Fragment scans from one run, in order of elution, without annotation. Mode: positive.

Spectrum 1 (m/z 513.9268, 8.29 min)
115.112 , 37.1
117.091 , 23.2
173.153 , 100.0
175.133 , 18.3
214.155 , 35.1
231.195 , 40.5
233.174 , 30.0
243.175 , 24.3
269.719 , 17.1
272.196 , 18.2
289.237 , 16.6
510.893 , 39.8
511.393 , 38.3
511.896 , 19.5

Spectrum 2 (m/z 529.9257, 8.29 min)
159.964 , 15.8
173.153 , 41.5
227.133 , 17.5
233.177 , 18.7
249.067 , 19.9
280.185 , 40.4
325.066 , 15.2
341.772 , 21.1
365.140 , 24.6
368.740 , 15.2
521.355 , 100.0
521.859 , 34.5
522.361 , 36.3
524.907 , 48.5

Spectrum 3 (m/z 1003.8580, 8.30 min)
115.111 , 20.4
117.089 , 12.1
159.138 , 8.2
173.154 , 100.0
174.157 , 5.9
175.135 , 10.1
231.195 , 70.7
232.198 , 11.2
233.176 , 8.8
249.208 , 6.3
289.238 , 30.0
290.241 , 5.3
347.282 , 12.6
349.260 , 5.1

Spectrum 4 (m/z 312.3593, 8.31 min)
105.033 , 33.9
107.967 , 15.0
140.980 , 18.9
141.093 , 18.1
149.058 , 100.0
149.125 , 16.5
152.112 , 20.5
155.105 , 15.0
191.177 , 15.8
275.196 , 11.8

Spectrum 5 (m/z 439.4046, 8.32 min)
95.083 , 52.4
109.063 , 50.0
119.086 , 71.4
142.078 , 64.3
149.098 , 100.0
177.121 , 57.1
205.189 , 95.2
216.151 , 50.0
219.219 , 66.7
232.169 , 50.0
239.154 , 78.5
251.186 , 59.5
377.326 , 57.1
382.317 , 50.0

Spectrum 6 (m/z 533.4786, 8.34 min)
173.156 , 47.5
222.137 , 22.6
309.711 , 24.2
337.102 , 23.4
511.879 , 22.6
521.855 , 42.7
522.366 , 27.4
522.851 , 47.5
524.905 , 62.9
525.408 , 33.9
530.345 , 74.2
530.865 , 100.0
531.355 , 74.2
531.839 , 47.5

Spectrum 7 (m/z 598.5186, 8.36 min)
157.124 , 35.9
175.134 , 39.1
206.141 , 31.5
227.164 , 29.4
251.016 , 28.3
365.137 , 42.4
543.392 , 28.3
549.848 , 28.3
589.938 , 90.2
590.441 , 100.0
590.928 , 53.3
592.406 , 38.0
592.911 , 55.5
593.417 , 34.8

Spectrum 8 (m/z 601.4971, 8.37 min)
157.121 , 27.9
261.110 , 23.5
365.136 , 99.3
378.300 , 22.8
524.363 , 22.0
590.310 , 22.0
590.441 , 33.1
590.939 , 38.9
592.413 , 27.9
594.293 , 22.8
598.453 , 63.2
598.958 , 100.0
599.453 , 90.4
599.957 , 36.0

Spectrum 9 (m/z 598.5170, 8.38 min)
97.100 , 22.2
117.092 , 24.1
157.120 , 67.6
158.134 , 26.9
233.170 , 36.1
261.706 , 40.8
290.722 , 40.8
302.716 , 24.1
365.132 , 76.9
577.340 , 25.0
589.940 , 80.6
590.439 , 100.0
590.954 , 70.4
592.420 , 60.2

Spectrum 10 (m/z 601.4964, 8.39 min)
157.122 , 27.7
215.170 , 16.4
233.176 , 19.0
351.238 , 20.5
365.139 , 36.4
429.285 , 16.9
589.936 , 69.7
590.441 , 38.4
592.420 , 56.9
592.933 , 16.4
598.447 , 85.1
598.954 , 100.0
599.450 , 60.5
599.956 , 43.1

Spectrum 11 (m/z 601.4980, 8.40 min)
157.119 , 53.4
173.161 , 23.3
215.167 , 23.3
233.170 , 22.4
255.231 , 28.4
261.108 , 25.9
365.137 , 73.3
366.137 , 25.0
582.468 , 27.6
590.436 , 62.1
598.454 , 81.9
598.954 , 100.0
599.451 , 64.7
599.966 , 37.9

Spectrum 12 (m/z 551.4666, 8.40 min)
115.112 , 38.9
173.155 , 24.9
295.230 , 33.8
301.222 , 24.9
327.767 , 36.3
539.911 , 24.2
540.408 , 86.0
541.419 , 29.9
542.401 , 51.6
542.884 , 29.9
543.391 , 28.7
548.426 , 95.6
548.924 , 100.0
549.427 , 56.1

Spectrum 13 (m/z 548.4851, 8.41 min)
115.110 , 19.2
117.094 , 12.2
173.154 , 41.2
231.194 , 27.2
233.173 , 12.6
269.721 , 19.6
289.235 , 19.8
298.744 , 15.7
299.243 , 17.0
539.913 , 100.0
540.415 , 70.8
540.911 , 30.5
542.390 , 46.9
542.891 , 19.2

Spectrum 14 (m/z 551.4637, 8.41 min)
115.109 , 28.9
173.155 , 18.1
233.171 , 35.2
327.764 , 30.7
539.911 , 100.0
540.409 , 42.2
540.917 , 62.2
542.392 , 43.0
542.897 , 43.7
543.384 , 20.0
548.425 , 93.7
548.926 , 91.4
549.430 , 38.9
549.927 , 37.4

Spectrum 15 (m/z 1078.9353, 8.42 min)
115.114 , 56.1
173.152 , 70.7
194.124 , 70.7
231.199 , 100.0
233.167 , 51.2
261.191 , 63.4
278.216 , 48.8
291.887 , 58.5
328.120 , 48.8
347.281 , 95.2
423.345 , 58.5
428.951 , 61.0
534.392 , 53.7
1048.820 , 51.2

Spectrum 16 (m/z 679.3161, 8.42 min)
175.134 , 2.7
214.153 , 3.1
266.295 , 2.4
283.266 , 4.2
337.105 , 42.8
338.109 , 9.8
339.109 , 3.5
343.225 , 2.3
359.751 , 2.4
365.135 , 100.0
366.139 , 27.2
627.299 , 2.7
676.523 , 3.1
677.457 , 2.4

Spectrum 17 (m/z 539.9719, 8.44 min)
115.111 , 66.7
117.091 , 31.5
173.152 , 100.0
175.133 , 33.8
185.132 , 28.4
214.155 , 42.3
231.195 , 64.9
233.176 , 37.8
241.197 , 30.2
243.181 , 54.1
269.720 , 42.3
298.739 , 43.2
327.762 , 29.7
347.275 , 30.2

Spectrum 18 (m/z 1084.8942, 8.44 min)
159.053 , 13.2
226.949 , 13.2
280.839 , 15.9
311.089 , 13.9
383.250 , 13.9
407.204 , 13.2
423.238 , 14.6
713.087 , 15.9
824.399 , 15.2
1079.833 , 27.1
1080.829 , 100.0
1081.675 , 13.9
1081.823 , 64.2
1082.826 , 33.1

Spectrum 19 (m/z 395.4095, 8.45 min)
105.070 , 51.5
117.070 , 43.9
119.086 , 39.2
133.100 , 92.4
145.101 , 100.0
147.115 , 51.5
159.118 , 100.0
161.130 , 46.2
173.133 , 56.2
177.163 , 39.2
187.145 , 45.0
213.163 , 40.4
275.275 , 48.0
393.296 , 42.7

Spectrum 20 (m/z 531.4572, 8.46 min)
115.110 , 29.6
117.090 , 37.8
159.141 , 13.0
173.153 , 100.0
174.156 , 12.2
175.131 , 49.2
231.194 , 23.9
233.174 , 48.4
261.211 , 12.8
291.214 , 20.9
349.256 , 23.4
367.268 , 12.8
407.302 , 14.1
523.383 , 14.9

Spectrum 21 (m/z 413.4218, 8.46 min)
105.069 , 18.8
117.070 , 16.9
119.084 , 14.2
145.106 , 17.2
159.118 , 23.0
161.135 , 18.8
171.118 , 21.5
173.136 , 28.7
177.127 , 27.2
179.172 , 14.2
241.195 , 13.0
395.367 , 100.0
396.370 , 36.0
411.362 , 19.9

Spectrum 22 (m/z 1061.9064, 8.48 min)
115.112 , 16.6
117.091 , 21.5
173.153 , 100.0
175.130 , 20.2
231.195 , 57.8
232.200 , 19.4
249.209 , 15.3
289.238 , 33.0
290.241 , 12.5
291.219 , 14.6
347.278 , 26.9
365.303 , 10.0
405.317 , 10.7
521.402 , 10.0

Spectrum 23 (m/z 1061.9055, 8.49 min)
115.111 , 50.2
117.090 , 14.3
173.153 , 100.0
174.155 , 25.4
175.133 , 18.0
231.195 , 71.0
232.201 , 19.2
233.173 , 8.2
249.203 , 9.2
289.236 , 28.2
290.242 , 7.9
347.279 , 12.2
405.320 , 12.1
463.362 , 9.8

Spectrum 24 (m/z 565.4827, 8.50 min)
115.112 , 12.7
173.152 , 15.4
337.110 , 21.7
445.320 , 12.7
539.912 , 18.0
540.419 , 14.2
553.930 , 22.1
554.428 , 21.7
554.937 , 28.1
562.377 , 38.9
562.444 , 98.5
562.870 , 21.7
562.941 , 100.0
563.442 , 40.1

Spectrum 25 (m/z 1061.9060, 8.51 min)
115.112 , 33.4
117.090 , 12.8
159.138 , 8.3
173.154 , 100.0
174.157 , 13.7
175.134 , 7.3
231.195 , 81.9
232.200 , 10.9
233.177 , 11.9
289.238 , 43.9
291.218 , 9.1
347.277 , 20.3
348.280 , 6.0
405.321 , 10.0

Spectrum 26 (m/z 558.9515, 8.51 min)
115.111 , 29.7
117.090 , 30.2
173.154 , 44.8
251.161 , 34.0
280.181 , 25.0
289.088 , 25.0
309.204 , 21.2
550.375 , 100.0
550.881 , 33.5
551.380 , 43.4
551.881 , 22.2
553.934 , 24.1
555.393 , 30.2
555.892 , 19.3

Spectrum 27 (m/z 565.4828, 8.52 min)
173.154 , 25.2
231.199 , 15.8
539.914 , 17.1
540.410 , 36.8
540.913 , 19.7
542.390 , 24.4
553.919 , 39.3
554.433 , 43.2
554.930 , 18.8
562.368 , 38.5
562.441 , 100.0
562.941 , 89.8
563.448 , 32.9
563.948 , 24.8

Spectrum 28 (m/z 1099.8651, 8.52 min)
201.106 , 67.9
259.926 , 67.9
292.193 , 85.7
312.303 , 67.9
338.109 , 67.9
443.132 , 67.9
455.357 , 78.6
553.378 , 71.4
795.755 , 78.6
969.402 , 71.4
1070.559 , 67.9
1083.789 , 100.0
1097.640 , 78.6

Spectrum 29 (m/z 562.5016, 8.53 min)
115.113 , 24.7
117.091 , 24.2
173.153 , 31.1
233.173 , 20.0
289.237 , 23.2
550.375 , 25.8
553.926 , 61.6
554.433 , 62.7
558.887 , 22.6
559.389 , 100.0
559.885 , 84.2
560.354 , 55.3
560.391 , 63.2
560.862 , 32.1

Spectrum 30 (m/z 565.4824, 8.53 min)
173.154 , 35.3
289.237 , 16.6
365.126 , 14.9
539.913 , 29.8
540.427 , 16.6
540.912 , 16.6
542.384 , 16.2
554.422 , 23.8
554.930 , 16.2
562.370 , 51.9
562.442 , 66.8
562.945 , 100.0
563.448 , 70.2
563.948 , 17.4

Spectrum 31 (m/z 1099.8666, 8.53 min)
143.110 , 70.9
157.100 , 74.2
442.881 , 100.0
481.286 , 64.5
584.946 , 70.9
680.264 , 61.3
696.450 , 77.4
766.274 , 80.6
1097.761 , 80.6

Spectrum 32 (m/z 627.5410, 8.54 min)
115.074 , 85.7
133.082 , 44.6
157.122 , 57.1
221.152 , 48.2
255.234 , 48.2
290.718 , 48.2
451.179 , 42.9
518.359 , 42.9
553.380 , 100.0
554.382 , 69.6
618.958 , 78.6
619.458 , 78.6
619.945 , 53.6
625.451 , 73.2

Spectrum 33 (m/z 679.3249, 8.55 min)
115.112 , 3.8
161.009 , 2.9
244.942 , 3.1
279.066 , 3.5
283.265 , 5.5
337.105 , 45.8
338.110 , 17.6
338.885 , 3.4
339.108 , 5.2
365.135 , 100.0
366.057 , 3.8
366.138 , 34.7
654.996 , 3.1
677.605 , 4.3

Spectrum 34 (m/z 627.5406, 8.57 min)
117.092 , 50.6
157.120 , 96.5
159.135 , 29.4
215.165 , 29.4
273.202 , 31.8
293.697 , 35.3
319.740 , 29.4
331.240 , 30.6
337.101 , 31.8
553.387 , 84.7
553.870 , 45.9
618.955 , 100.0
619.462 , 49.4
621.436 , 55.3

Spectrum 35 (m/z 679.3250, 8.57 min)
120.111 , 2.4
243.144 , 2.4
271.158 , 2.2
283.262 , 2.8
284.268 , 2.3
337.105 , 43.2
337.868 , 2.8
338.108 , 19.7
339.109 , 5.1
365.135 , 100.0
366.139 , 33.4
367.140 , 4.1
659.599 , 2.6
676.598 , 5.9

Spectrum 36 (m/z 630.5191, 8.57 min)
157.123 , 43.8
206.150 , 22.2
215.164 , 19.9
261.114 , 23.4
290.729 , 21.6
331.242 , 25.7
618.971 , 21.6
619.456 , 22.2
621.938 , 39.2
627.467 , 100.0
627.922 , 21.6
627.978 , 92.3
628.474 , 69.0
628.977 , 20.5

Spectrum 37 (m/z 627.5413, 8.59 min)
157.122 , 94.6
215.162 , 67.6
235.160 , 37.8
262.197 , 39.2
337.101 , 43.2
338.107 , 37.8
365.141 , 46.0
618.954 , 100.0
619.460 , 81.1
621.425 , 71.7
621.939 , 58.1
624.524 , 51.4
625.416 , 39.2
625.495 , 48.7

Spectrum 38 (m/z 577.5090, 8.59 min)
115.107 , 24.9
173.159 , 18.8
231.195 , 37.6
267.164 , 20.4
269.715 , 23.8
295.232 , 19.9
337.104 , 64.1
365.135 , 27.1
366.131 , 21.6
539.916 , 19.9
568.937 , 100.0
569.432 , 48.6
569.932 , 27.1
571.913 , 25.4

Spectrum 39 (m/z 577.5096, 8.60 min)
115.111 , 33.9
117.089 , 22.7
159.136 , 24.9
173.154 , 62.4
261.111 , 23.3
269.722 , 33.9
301.218 , 21.7
337.104 , 56.1
414.830 , 25.4
568.931 , 100.0
569.437 , 61.9
569.939 , 68.3
571.410 , 44.5
571.907 , 21.7

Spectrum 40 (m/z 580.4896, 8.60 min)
117.091 , 10.8
173.152 , 23.9
175.135 , 10.6
231.198 , 13.5
269.721 , 13.7
327.760 , 14.1
568.934 , 31.0
569.433 , 29.6
569.936 , 24.5
571.411 , 24.9
577.446 , 66.1
577.946 , 100.0
578.447 , 58.6
578.950 , 12.9

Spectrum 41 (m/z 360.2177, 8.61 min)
90.983 , 2.3
105.033 , 29.5
106.038 , 3.4
107.042 , 2.4
163.075 , 100.0
164.078 , 11.4
165.080 , 3.7
190.903 , 2.2
280.203 , 2.1
323.201 , 2.0

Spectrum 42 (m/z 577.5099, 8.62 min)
115.110 , 26.3
117.091 , 18.9
173.153 , 28.2
231.196 , 18.7
233.174 , 10.3
243.171 , 9.4
269.723 , 14.8
298.738 , 9.6
568.933 , 100.0
569.433 , 71.6
569.936 , 27.4
570.440 , 9.7
571.410 , 27.2
571.912 , 26.4

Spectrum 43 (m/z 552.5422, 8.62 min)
115.113 , 62.6
116.112 , 20.7
117.094 , 25.8
173.153 , 100.0
185.135 , 57.1
214.154 , 77.3
231.193 , 45.5
233.175 , 20.2
243.177 , 76.8
272.697 , 21.7
283.170 , 25.2
289.235 , 23.7
535.457 , 37.4
542.399 , 25.8

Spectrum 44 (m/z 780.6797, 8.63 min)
115.110 , 42.0
117.091 , 77.8
173.151 , 100.0
189.159 , 32.1
192.154 , 32.1
231.198 , 48.2
233.177 , 90.1
241.188 , 38.3
365.147 , 45.7
368.759 , 33.3
747.578 , 32.1
772.569 , 40.7
778.535 , 37.0
778.579 , 53.1

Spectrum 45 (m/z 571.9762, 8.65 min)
115.113 , 38.9
173.153 , 100.0
214.156 , 22.5
231.195 , 41.0
233.176 , 23.1
243.177 , 24.3
269.719 , 25.4
298.739 , 30.8
301.216 , 22.3
337.107 , 18.9
568.935 , 67.1
569.435 , 72.2
569.937 , 25.8
570.436 , 22.3

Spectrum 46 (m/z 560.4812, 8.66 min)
115.111 , 39.9
117.091 , 46.0
173.153 , 100.0
174.155 , 19.4
175.132 , 43.1
176.137 , 13.5
231.195 , 31.5
233.175 , 43.9
234.174 , 10.6
291.217 , 37.1
292.222 , 16.7
349.259 , 20.4
407.297 , 14.5
465.343 , 11.8

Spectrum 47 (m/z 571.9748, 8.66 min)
115.111 , 47.1
117.091 , 23.6
173.154 , 100.0
214.155 , 19.4
231.195 , 50.5
233.173 , 23.7
243.176 , 42.5
269.719 , 20.1
298.739 , 20.4
299.244 , 18.5
568.935 , 61.5
569.435 , 83.3
569.935 , 43.1
570.437 , 21.8

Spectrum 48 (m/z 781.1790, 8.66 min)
115.112 , 100.0
117.089 , 36.1
173.152 , 76.3
175.133 , 36.1
215.153 , 20.7
233.177 , 37.3
255.230 , 30.8
283.263 , 20.7
365.137 , 23.1
366.132 , 18.9
543.394 , 20.7
777.189 , 23.1
779.531 , 19.5
779.656 , 19.5

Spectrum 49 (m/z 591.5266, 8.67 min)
115.112 , 22.7
173.150 , 26.7
231.194 , 36.7
335.220 , 28.0
457.864 , 23.3
568.950 , 29.3
569.440 , 22.7
579.901 , 31.3
582.947 , 81.3
583.451 , 34.7
587.909 , 38.0
588.416 , 100.0
588.917 , 82.7
589.394 , 56.0

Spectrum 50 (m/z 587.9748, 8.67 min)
115.113 , 75.0
173.156 , 96.2
233.171 , 25.0
283.260 , 28.0
309.205 , 32.6
312.778 , 23.5
365.135 , 40.9
407.188 , 24.2
568.932 , 25.7
579.400 , 100.0
579.901 , 59.8
582.947 , 28.0
584.404 , 52.2
584.921 , 53.8

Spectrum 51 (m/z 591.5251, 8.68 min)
115.111 , 32.4
173.150 , 20.4
174.156 , 19.1
231.193 , 27.6
233.179 , 21.8
289.236 , 23.6
580.398 , 30.7
582.947 , 87.1
583.463 , 64.5
583.962 , 18.2
587.914 , 41.3
588.411 , 100.0
588.917 , 97.4
589.403 , 23.6

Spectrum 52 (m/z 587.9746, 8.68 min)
115.110 , 22.5
173.152 , 27.4
233.176 , 20.6
289.237 , 30.9
338.218 , 24.5
568.929 , 16.7
579.400 , 100.0
579.904 , 65.2
580.399 , 54.9
582.954 , 18.1
583.455 , 22.5
584.406 , 32.8
584.906 , 24.5
586.431 , 18.6

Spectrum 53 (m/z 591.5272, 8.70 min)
115.112 , 10.9
173.151 , 13.8
569.943 , 10.9
579.393 , 15.0
579.898 , 16.3
580.396 , 22.9
582.947 , 27.7
583.456 , 32.0
583.959 , 11.8
587.909 , 56.7
588.412 , 100.0
588.913 , 66.7
589.389 , 18.6
589.881 , 24.5

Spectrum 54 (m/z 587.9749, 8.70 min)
115.111 , 46.8
117.094 , 34.5
173.153 , 66.7
231.196 , 34.5
280.185 , 48.0
283.265 , 22.8
309.704 , 24.0
365.139 , 37.4
579.401 , 100.0
579.898 , 68.4
580.397 , 45.0
582.945 , 51.5
584.409 , 59.6
584.911 , 35.7

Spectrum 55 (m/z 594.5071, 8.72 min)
173.151 , 8.7
568.932 , 15.9
569.430 , 14.4
571.902 , 6.7
582.948 , 26.1
583.457 , 8.7
583.954 , 7.3
590.892 , 13.8
591.389 , 30.9
591.461 , 73.9
591.890 , 17.9
591.963 , 100.0
592.465 , 55.5
592.971 , 21.8

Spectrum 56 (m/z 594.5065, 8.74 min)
173.153 , 9.5
175.134 , 10.5
568.932 , 14.3
569.438 , 12.6
582.944 , 16.9
583.446 , 12.4
583.952 , 19.2
590.888 , 14.7
591.393 , 25.0
591.463 , 68.6
591.880 , 16.4
591.892 , 8.1
591.964 , 100.0
592.466 , 40.2

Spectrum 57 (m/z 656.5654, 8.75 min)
115.074 , 26.0
157.122 , 36.5
330.732 , 28.1
337.101 , 63.6
338.109 , 64.6
339.109 , 100.0
339.291 , 39.6
545.354 , 31.3
580.291 , 28.1
582.395 , 56.3
582.894 , 79.2
647.980 , 42.7
648.482 , 64.6
648.987 , 57.3

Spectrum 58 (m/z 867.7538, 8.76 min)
115.112 , 52.8
117.091 , 43.0
173.154 , 100.0
175.135 , 29.9
176.140 , 30.6
407.320 , 19.4
429.274 , 20.1
582.417 , 33.3
785.558 , 41.0
786.054 , 23.6
786.093 , 26.4
799.742 , 20.8
823.440 , 19.4
864.883 , 22.2

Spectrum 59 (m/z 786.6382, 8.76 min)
115.112 , 3.4
117.092 , 2.8
173.152 , 9.5
231.201 , 3.5
309.281 , 3.2
365.136 , 5.6
371.244 , 3.1
504.359 , 3.0
782.595 , 6.6
783.073 , 66.2
783.575 , 100.0
784.073 , 62.0
784.578 , 27.9
785.074 , 16.1

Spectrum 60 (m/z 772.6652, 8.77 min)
115.112 , 80.7
117.091 , 35.7
173.153 , 100.0
175.133 , 50.0
231.195 , 90.8
233.173 , 55.7
269.720 , 26.4
270.712 , 34.3
289.238 , 35.0
327.761 , 41.4
330.241 , 31.4
337.102 , 54.3
405.317 , 26.4
589.929 , 30.7

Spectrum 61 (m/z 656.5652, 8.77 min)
157.120 , 96.6
251.186 , 37.5
292.220 , 40.9
338.115 , 48.9
339.107 , 78.4
365.138 , 39.8
371.235 , 44.3
582.403 , 42.0
582.920 , 35.2
647.983 , 100.0
648.480 , 90.9
648.976 , 65.9
650.452 , 35.2
654.554 , 36.4

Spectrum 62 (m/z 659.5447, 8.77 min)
115.078 , 19.7
225.152 , 9.5
233.175 , 16.3
241.729 , 11.2
407.288 , 11.2
647.991 , 12.9
648.485 , 19.7
648.992 , 10.5
650.460 , 16.3
656.492 , 95.3
656.824 , 9.2
656.995 , 100.0
657.497 , 67.5
658.001 , 19.3

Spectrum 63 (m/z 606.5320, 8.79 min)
115.109 , 35.1
117.086 , 19.5
173.151 , 39.5
233.170 , 18.5
327.764 , 21.0
328.264 , 22.0
365.134 , 38.5
366.139 , 26.3
597.956 , 100.0
598.458 , 84.4
598.958 , 26.8
600.432 , 27.8
600.929 , 28.3
601.430 , 36.6

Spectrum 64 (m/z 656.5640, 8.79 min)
99.081 , 68.1
157.122 , 100.0
233.174 , 73.6
273.205 , 41.7
337.109 , 58.4
338.106 , 94.5
339.114 , 54.2
365.132 , 56.9
371.234 , 41.7
603.528 , 41.7
647.984 , 69.4
648.480 , 48.6
648.993 , 51.4
653.527 , 50.0

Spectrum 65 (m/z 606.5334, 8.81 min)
115.112 , 22.5
117.091 , 30.1
173.153 , 31.6
175.130 , 22.5
231.195 , 18.2
233.172 , 27.7
298.741 , 16.0
309.227 , 12.9
365.136 , 22.5
597.956 , 100.0
598.460 , 61.7
598.959 , 34.0
600.435 , 24.6
600.935 , 24.9

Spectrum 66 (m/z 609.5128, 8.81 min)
117.090 , 16.6
173.153 , 29.2
214.154 , 8.7
269.719 , 13.8
356.779 , 8.2
597.956 , 15.9
598.456 , 23.8
598.960 , 11.5
600.432 , 11.8
600.935 , 11.7
606.469 , 92.2
606.971 , 100.0
607.470 , 72.1
607.975 , 17.6

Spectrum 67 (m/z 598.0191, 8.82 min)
115.112 , 65.6
173.154 , 100.0
174.157 , 38.3
175.132 , 39.8
231.194 , 56.2
232.212 , 41.4
233.176 , 51.5
243.177 , 53.1
269.719 , 53.9
270.223 , 43.0
289.237 , 35.9
298.738 , 38.3
595.445 , 37.5
596.478 , 46.1

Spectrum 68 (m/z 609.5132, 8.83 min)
115.111 , 10.2
117.092 , 5.9
173.153 , 15.3
231.196 , 9.2
269.719 , 6.0
597.956 , 18.9
598.457 , 22.0
598.960 , 10.8
600.434 , 13.4
600.936 , 5.9
606.469 , 59.6
606.972 , 100.0
607.472 , 39.1
607.972 , 7.3

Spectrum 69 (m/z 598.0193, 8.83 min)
115.111 , 43.1
117.091 , 21.5
173.153 , 100.0
175.131 , 26.0
231.196 , 40.2
233.174 , 32.5
249.211 , 24.8
269.720 , 38.6
270.221 , 40.2
298.737 , 58.1
301.219 , 27.2
327.765 , 25.2
328.266 , 29.7
356.782 , 21.1

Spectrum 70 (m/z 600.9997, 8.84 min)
115.111 , 60.8
173.154 , 100.0
231.195 , 48.6
233.174 , 22.9
241.203 , 25.1
269.719 , 24.9
289.235 , 23.4
298.743 , 25.7
327.757 , 44.3
365.134 , 37.4
366.140 , 22.9
597.958 , 61.7
598.456 , 92.9
598.960 , 53.4

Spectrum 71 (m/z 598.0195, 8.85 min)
115.112 , 33.8
117.091 , 45.5
173.153 , 100.0
174.155 , 24.7
175.134 , 31.7
214.154 , 20.4
231.195 , 56.6
233.174 , 27.1
243.176 , 26.5
269.717 , 41.7
270.219 , 26.2
272.196 , 21.0
272.695 , 21.2
298.738 , 54.9

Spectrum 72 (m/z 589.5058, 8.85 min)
115.112 , 40.1
117.090 , 44.8
173.154 , 100.0
174.154 , 22.6
175.133 , 27.2
214.153 , 19.5
231.197 , 37.4
233.175 , 52.5
234.181 , 23.4
291.217 , 41.6
349.256 , 56.4
465.341 , 30.3
586.766 , 22.2
587.743 , 28.0

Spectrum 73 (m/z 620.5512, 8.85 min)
115.110 , 27.9
231.199 , 46.9
233.179 , 36.9
255.239 , 35.1
289.239 , 29.7
608.922 , 49.6
609.930 , 29.7
611.970 , 39.6
612.478 , 33.3
612.991 , 35.1
616.937 , 51.4
617.437 , 70.3
617.933 , 100.0
618.431 , 50.5

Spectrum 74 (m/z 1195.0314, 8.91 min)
115.071 , 76.9
115.118 , 73.1
173.153 , 100.0
184.885 , 84.6
390.076 , 76.9
540.425 , 80.8
611.419 , 50.0
612.410 , 73.1
677.529 , 73.1
921.707 , 96.2
988.624 , 80.8
1042.827 , 96.2
1162.741 , 73.1

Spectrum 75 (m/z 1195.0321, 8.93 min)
109.970 , 62.8
115.110 , 54.3
117.089 , 71.4
163.037 , 65.7
173.151 , 57.1
175.131 , 54.3
231.196 , 100.0
611.922 , 54.3
691.486 , 60.0
841.492 , 65.7
894.746 , 62.8
1107.517 , 68.6
1146.912 , 54.3
1177.879 , 97.2

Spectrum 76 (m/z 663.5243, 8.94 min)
145.103 , 18.4
214.159 , 17.1
251.045 , 24.7
322.901 , 17.1
327.078 , 100.0
328.077 , 29.7
383.141 , 62.0
384.149 , 23.4
439.202 , 43.7
551.326 , 32.3
607.396 , 48.7
611.431 , 31.7
611.929 , 25.9
661.472 , 21.5

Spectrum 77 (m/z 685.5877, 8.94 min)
115.082 , 26.2
262.217 , 26.2
368.139 , 27.2
497.278 , 26.2
512.321 , 27.2
590.456 , 24.3
609.387 , 33.0
611.424 , 92.2
611.926 , 100.0
612.928 , 24.3
645.941 , 23.3
659.372 , 24.3
664.475 , 36.9
666.458 , 33.0

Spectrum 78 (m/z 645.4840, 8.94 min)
173.150 , 14.0
309.286 , 10.4
337.102 , 11.8
601.435 , 10.7
611.424 , 100.0
611.927 , 50.7
612.423 , 36.7
612.987 , 11.5
613.423 , 12.9
625.915 , 11.0
626.931 , 9.9
636.832 , 11.2
642.493 , 10.7
643.486 , 12.6

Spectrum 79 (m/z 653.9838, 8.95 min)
175.130 , 4.2
337.104 , 100.0
338.108 , 17.0
339.114 , 7.5
611.424 , 30.0
611.927 , 19.7
612.421 , 9.7
612.919 , 4.9
613.422 , 4.3
618.888 , 3.2
619.405 , 3.5
622.413 , 3.2
628.386 , 4.1
651.393 , 4.2

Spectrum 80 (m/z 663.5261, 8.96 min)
251.052 , 15.3
272.195 , 15.3
303.249 , 15.8
322.894 , 16.4
327.078 , 100.0
363.180 , 27.1
363.249 , 19.8
383.139 , 50.8
384.142 , 27.1
439.203 , 55.9
440.196 , 23.7
607.393 , 30.5
608.395 , 43.5
661.479 , 22.6

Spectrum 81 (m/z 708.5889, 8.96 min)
269.716 , 5.2
327.076 , 12.5
365.134 , 100.0
366.140 , 19.7
383.142 , 18.2
384.137 , 9.9
439.204 , 30.4
440.208 , 10.1
495.267 , 9.7
496.274 , 5.9
611.420 , 9.6
663.450 , 31.9
664.457 , 17.0
665.465 , 7.5

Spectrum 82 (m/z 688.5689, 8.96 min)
116.084 , 9.9
157.124 , 23.5
242.058 , 9.9
611.424 , 19.8
611.943 , 12.9
677.110 , 11.0
677.499 , 12.9
685.432 , 100.0
685.508 , 58.1
685.632 , 11.4
686.017 , 67.3
686.438 , 78.0
686.513 , 42.3
687.023 , 11.8

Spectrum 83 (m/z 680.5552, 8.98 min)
327.079 , 13.0
337.105 , 55.1
338.107 , 9.7
365.137 , 100.0
366.140 , 27.6
367.143 , 6.5
383.142 , 24.0
439.202 , 26.4
440.203 , 8.6
495.262 , 13.9
607.388 , 7.7
663.453 , 60.8
664.456 , 31.2
665.462 , 9.3

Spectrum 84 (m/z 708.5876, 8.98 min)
147.112 , 6.0
233.182 , 5.3
327.077 , 12.1
365.136 , 100.0
366.140 , 32.4
383.139 , 27.3
384.140 , 8.3
439.203 , 34.8
440.207 , 9.1
495.268 , 22.2
496.270 , 8.1
663.456 , 37.1
664.455 , 24.8
665.465 , 6.6

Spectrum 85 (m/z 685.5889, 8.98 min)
157.123 , 40.6
175.130 , 34.4
233.187 , 40.6
552.324 , 35.4
608.391 , 36.5
611.416 , 70.8
611.926 , 50.0
664.457 , 56.2
665.458 , 100.0
677.002 , 65.6
677.498 , 46.9
679.469 , 45.8
682.575 , 35.4
683.164 , 44.8

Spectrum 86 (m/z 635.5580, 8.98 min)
117.089 , 43.7
173.155 , 100.0
231.198 , 35.7
233.170 , 49.2
283.266 , 26.2
313.211 , 30.2
368.400 , 28.6
395.365 , 37.3
413.379 , 27.8
583.478 , 25.4
626.974 , 70.7
627.478 , 55.6
627.981 , 46.0
633.419 , 31.8

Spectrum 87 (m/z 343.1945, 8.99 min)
105.033 , 38.0
106.036 , 15.7
163.074 , 100.0
164.078 , 17.4
249.183 , 9.1
261.110 , 8.3
265.171 , 8.7
267.046 , 7.8
270.076 , 8.3
288.028 , 8.3
302.906 , 8.3
327.199 , 8.3
341.351 , 7.4

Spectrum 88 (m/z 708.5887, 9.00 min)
234.182 , 4.4
251.050 , 6.4
327.076 , 14.7
365.136 , 100.0
366.140 , 29.3
367.137 , 7.4
383.141 , 15.6
384.146 , 6.8
439.201 , 34.8
440.210 , 8.5
495.267 , 14.7
607.394 , 6.9
663.453 , 36.5
664.458 , 17.9

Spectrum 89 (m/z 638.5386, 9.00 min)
115.111 , 12.2
117.091 , 10.5
173.154 , 29.4
233.174 , 9.3
626.973 , 23.8
627.477 , 16.6
627.981 , 12.1
628.482 , 17.6
629.448 , 9.3
635.489 , 72.9
635.992 , 100.0
636.496 , 65.1
636.995 , 16.5
638.533 , 10.3

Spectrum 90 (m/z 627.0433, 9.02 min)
115.110 , 71.7
117.091 , 40.6
173.155 , 100.0
231.197 , 83.9
233.174 , 78.3
243.174 , 68.0
250.204 , 51.9
269.722 , 77.4
298.739 , 65.1
327.760 , 39.6
623.801 , 45.3
624.459 , 49.1
624.796 , 82.1
625.123 , 67.0

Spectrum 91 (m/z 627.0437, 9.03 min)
115.110 , 69.0
117.089 , 32.6
173.152 , 100.0
231.194 , 60.4
233.173 , 33.7
243.172 , 34.8
269.720 , 35.8
270.717 , 32.6
298.739 , 53.5
301.219 , 33.2
327.760 , 33.7
347.281 , 38.0
356.777 , 29.4
625.130 , 33.2

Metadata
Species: Homo sapiens
Instrument: maXis
Preparation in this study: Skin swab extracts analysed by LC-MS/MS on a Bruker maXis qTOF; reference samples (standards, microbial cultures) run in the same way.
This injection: material: skin swab
Study: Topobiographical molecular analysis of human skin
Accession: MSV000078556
